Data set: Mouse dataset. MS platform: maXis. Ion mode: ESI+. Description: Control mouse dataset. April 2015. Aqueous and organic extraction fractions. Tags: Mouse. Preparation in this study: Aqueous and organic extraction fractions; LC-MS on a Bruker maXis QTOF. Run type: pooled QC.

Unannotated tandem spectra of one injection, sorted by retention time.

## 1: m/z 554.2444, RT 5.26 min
554.241 = 100
552.229 = 98
536.235 = 29
534.218 = 12
535.221 = 9
148.004 = 8
518.230 = 8
537.235 = 7
516.205 = 7
538.237 = 6
120.077 = 6
522.221 = 6
519.217 = 5
221.127 = 4

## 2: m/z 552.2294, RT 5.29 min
552.227 = 100
536.237 = 19
534.215 = 15
535.234 = 11
518.230 = 9
228.133 = 6
201.124 = 6
130.068 = 6
129.104 = 5
544.237 = 5
537.240 = 4
492.196 = 4
185.161 = 4
454.301 = 4

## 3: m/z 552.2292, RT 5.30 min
552.229 = 100
536.235 = 15
120.079 = 10
535.222 = 9
201.123 = 9
534.222 = 7
110.069 = 6
518.221 = 6
243.110 = 5
129.101 = 5
184.073 = 4
520.285 = 4
189.110 = 4
229.156 = 4

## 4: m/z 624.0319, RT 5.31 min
622.029 = 100
540.005 = 12
477.989 = 5
558.016 = 5

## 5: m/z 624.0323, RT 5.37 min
622.029 = 100
540.006 = 12
477.988 = 5

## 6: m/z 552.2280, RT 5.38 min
552.226 = 100
534.215 = 16
120.081 = 15
536.233 = 13
120.039 = 9
110.069 = 9
508.307 = 8
127.087 = 8
211.147 = 8
219.142 = 8
271.056 = 8
321.133 = 7
272.055 = 7
284.187 = 6

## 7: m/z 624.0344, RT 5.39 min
622.029 = 100
540.005 = 12
477.990 = 4

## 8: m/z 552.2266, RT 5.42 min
552.229 = 100
110.071 = 25
271.059 = 22
534.226 = 21
456.302 = 19
129.099 = 17
210.029 = 16
520.250 = 15
120.080 = 15
159.087 = 14
410.814 = 14
476.251 = 13
495.203 = 13
380.208 = 13

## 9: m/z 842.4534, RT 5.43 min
485.305 = 100
129.101 = 76
217.130 = 57
173.127 = 54
245.130 = 54
201.125 = 49
750.398 = 46
159.090 = 39
226.118 = 39
750.898 = 39
260.108 = 29
185.129 = 25
187.143 = 24
584.368 = 24

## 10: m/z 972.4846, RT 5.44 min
572.215 = 100
643.252 = 72
501.182 = 60
756.337 = 60
457.367 = 39
855.407 = 38
644.262 = 31
388.098 = 26
573.223 = 23
163.061 = 23
439.352 = 22
473.191 = 22
217.155 = 19
721.864 = 19

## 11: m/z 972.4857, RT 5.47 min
501.183 = 100
643.255 = 96
572.223 = 87
388.097 = 63
439.359 = 47
756.331 = 45
473.180 = 29
644.265 = 29
457.366 = 27
391.155 = 25
120.079 = 24
651.385 = 22
855.401 = 21
876.465 = 20

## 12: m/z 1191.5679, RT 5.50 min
247.080 = 100
187.059 = 27
229.070 = 21
248.081 = 21
141.020 = 20
462.259 = 14
691.266 = 14
439.359 = 13
188.060 = 13
127.039 = 11
173.131 = 11
1131.445 = 11
321.084 = 11
551.246 = 10
